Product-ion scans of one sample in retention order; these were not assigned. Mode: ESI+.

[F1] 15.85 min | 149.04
1) mz = 116.62, int = 100
2) mz = 130.04, int = 19
3) mz = 131.03, int = 14
4) mz = 134.55, int = 13
5) mz = 115.83, int = 8
6) mz = 101.76, int = 8
7) mz = 114.65, int = 7
8) mz = 148.79, int = 7
9) mz = 147.37, int = 5
10) mz = 106.62, int = 4
11) mz = 66.96, int = 4

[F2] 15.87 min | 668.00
1) mz = 344.37, int = 100
2) mz = 649.09, int = 60
3) mz = 632.95, int = 50
4) mz = 494.09, int = 39
5) mz = 668.19, int = 38
6) mz = 336.92, int = 21
7) mz = 647.22, int = 21
8) mz = 568.32, int = 15
9) mz = 322.31, int = 10

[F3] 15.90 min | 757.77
1) mz = 298.48, int = 100
2) mz = 502.86, int = 51
3) mz = 280.92, int = 47
4) mz = 428.74, int = 44
5) mz = 358.46, int = 36
6) mz = 312.69, int = 16
7) mz = 694.67, int = 13
8) mz = 414.71, int = 11
9) mz = 596.49, int = 10
10) mz = 372.57, int = 9
11) mz = 344.11, int = 8
12) mz = 354.93, int = 8
13) mz = 551.11, int = 8
14) mz = 266.94, int = 7
15) mz = 238.82, int = 6
16) mz = 727.21, int = 5
17) mz = 327.25, int = 5
18) mz = 341.02, int = 5
19) mz = 534.38, int = 4
20) mz = 366.80, int = 4
21) mz = 741.93, int = 4
22) mz = 264.98, int = 4

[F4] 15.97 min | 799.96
1) mz = 526.81, int = 100
2) mz = 308.92, int = 67
3) mz = 799.73, int = 58
4) mz = 595.63, int = 56
5) mz = 734.32, int = 55
6) mz = 311.70, int = 52
7) mz = 481.02, int = 43
8) mz = 258.10, int = 42
9) mz = 778.97, int = 40
10) mz = 774.21, int = 39
11) mz = 742.93, int = 37
12) mz = 673.35, int = 35
13) mz = 712.50, int = 25
14) mz = 515.84, int = 24
15) mz = 228.44, int = 20
16) mz = 534.36, int = 19
17) mz = 669.68, int = 17
18) mz = 642.06, int = 16
19) mz = 770.34, int = 7
20) mz = 707.82, int = 5

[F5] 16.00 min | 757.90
1) mz = 298.47, int = 100
2) mz = 502.77, int = 64
3) mz = 428.83, int = 35
4) mz = 414.75, int = 29
5) mz = 358.50, int = 26
6) mz = 280.95, int = 16
7) mz = 711.02, int = 12
8) mz = 312.58, int = 12
9) mz = 355.25, int = 12
10) mz = 344.66, int = 8
11) mz = 266.69, int = 8
12) mz = 610.91, int = 8
13) mz = 341.86, int = 7
14) mz = 342.57, int = 7
15) mz = 310.77, int = 7
16) mz = 282.81, int = 7
17) mz = 296.60, int = 7
18) mz = 372.80, int = 5
19) mz = 376.40, int = 5
20) mz = 650.71, int = 5
21) mz = 601.03, int = 4
22) mz = 324.99, int = 4

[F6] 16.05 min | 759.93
1) mz = 298.60, int = 100
2) mz = 299.62, int = 51
3) mz = 503.74, int = 37
4) mz = 429.92, int = 34
5) mz = 358.45, int = 33
6) mz = 280.93, int = 24
7) mz = 428.96, int = 23
8) mz = 312.51, int = 17
9) mz = 359.51, int = 16
10) mz = 502.85, int = 14
11) mz = 282.00, int = 13
12) mz = 415.81, int = 10
13) mz = 313.53, int = 9
14) mz = 282.85, int = 8
15) mz = 415.09, int = 8
16) mz = 300.53, int = 8
17) mz = 267.91, int = 8
18) mz = 360.60, int = 7
19) mz = 268.94, int = 7
20) mz = 341.19, int = 7
21) mz = 354.81, int = 7
22) mz = 504.91, int = 7

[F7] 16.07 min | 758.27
1) mz = 298.55, int = 100
2) mz = 502.81, int = 42
3) mz = 358.32, int = 31
4) mz = 428.85, int = 26
5) mz = 280.94, int = 23
6) mz = 414.88, int = 18
7) mz = 344.57, int = 13
8) mz = 282.47, int = 12
9) mz = 297.84, int = 9
10) mz = 312.47, int = 8
11) mz = 266.79, int = 8
12) mz = 502.19, int = 6
13) mz = 325.08, int = 6
14) mz = 354.86, int = 5
15) mz = 268.96, int = 5
16) mz = 297.08, int = 4
17) mz = 235.97, int = 4
18) mz = 296.23, int = 3
19) mz = 372.45, int = 3
20) mz = 264.89, int = 3
21) mz = 238.52, int = 2
22) mz = 219.69, int = 2

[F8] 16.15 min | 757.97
1) mz = 298.50, int = 100
2) mz = 358.52, int = 50
3) mz = 502.81, int = 41
4) mz = 428.72, int = 37
5) mz = 280.94, int = 25
6) mz = 312.56, int = 24
7) mz = 354.69, int = 14
8) mz = 344.52, int = 12
9) mz = 325.21, int = 12
10) mz = 372.73, int = 12
11) mz = 414.74, int = 11
12) mz = 266.82, int = 9
13) mz = 735.37, int = 9
14) mz = 264.95, int = 8
15) mz = 282.51, int = 7
16) mz = 342.31, int = 7
17) mz = 500.81, int = 7
18) mz = 238.49, int = 7
19) mz = 413.62, int = 6
20) mz = 297.85, int = 6
21) mz = 662.44, int = 5
22) mz = 734.49, int = 4

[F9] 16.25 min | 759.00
1) mz = 298.49, int = 100
2) mz = 502.72, int = 59
3) mz = 428.80, int = 48
4) mz = 280.93, int = 43
5) mz = 358.54, int = 35
6) mz = 282.38, int = 19
7) mz = 414.80, int = 16
8) mz = 312.57, int = 16
9) mz = 344.60, int = 13
10) mz = 266.82, int = 11
11) mz = 354.74, int = 10
12) mz = 299.63, int = 10
13) mz = 297.63, int = 8
14) mz = 415.84, int = 8
15) mz = 372.64, int = 7
16) mz = 324.97, int = 7
17) mz = 264.96, int = 7
18) mz = 340.84, int = 6
19) mz = 429.84, int = 6
20) mz = 342.16, int = 5
21) mz = 331.59, int = 5
22) mz = 284.87, int = 4

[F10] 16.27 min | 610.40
1) mz = 354.88, int = 100
2) mz = 497.81, int = 53
3) mz = 284.62, int = 52
4) mz = 393.33, int = 36
5) mz = 238.38, int = 31
6) mz = 268.92, int = 29
7) mz = 287.36, int = 28
8) mz = 510.18, int = 21
9) mz = 564.24, int = 14
10) mz = 298.66, int = 13
11) mz = 335.89, int = 13
12) mz = 224.80, int = 13
13) mz = 400.91, int = 11
14) mz = 381.62, int = 10
15) mz = 604.95, int = 8
16) mz = 370.77, int = 7
17) mz = 496.72, int = 7
18) mz = 282.73, int = 6
19) mz = 364.78, int = 6
20) mz = 576.57, int = 5
21) mz = 356.45, int = 5
22) mz = 312.84, int = 4

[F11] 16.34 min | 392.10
1) mz = 149.02, int = 100
2) mz = 278.73, int = 72
3) mz = 166.73, int = 53
4) mz = 260.61, int = 12
5) mz = 259.92, int = 8
6) mz = 167.76, int = 4
7) mz = 279.77, int = 3
8) mz = 150.00, int = 3
9) mz = 112.51, int = 3
10) mz = 180.50, int = 2
11) mz = 162.99, int = 2
12) mz = 277.84, int = 1
13) mz = 261.49, int = 1

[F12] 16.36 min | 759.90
1) mz = 298.61, int = 100
2) mz = 299.59, int = 58
3) mz = 503.79, int = 54
4) mz = 429.81, int = 28
5) mz = 358.56, int = 26
6) mz = 428.84, int = 24
7) mz = 502.81, int = 17
8) mz = 280.96, int = 17
9) mz = 359.65, int = 15
10) mz = 281.90, int = 14
11) mz = 354.79, int = 12
12) mz = 297.83, int = 12
13) mz = 414.95, int = 11
14) mz = 266.81, int = 10
15) mz = 312.59, int = 10
16) mz = 267.80, int = 7
17) mz = 387.42, int = 7
18) mz = 284.84, int = 6
19) mz = 344.50, int = 6
20) mz = 355.96, int = 6
21) mz = 324.85, int = 6
22) mz = 372.58, int = 6

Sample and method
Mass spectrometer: LCQ Advantage
Treatment: untreated
Run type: medium control
Dataset: Biofilm inhibitor taurolithocholic acid alters colony morphology, specialized metabolism, and virulence of Pseudomonas aeruginosa
Keywords: Bile acids, biofilms, taurolithocholic acid
Accession: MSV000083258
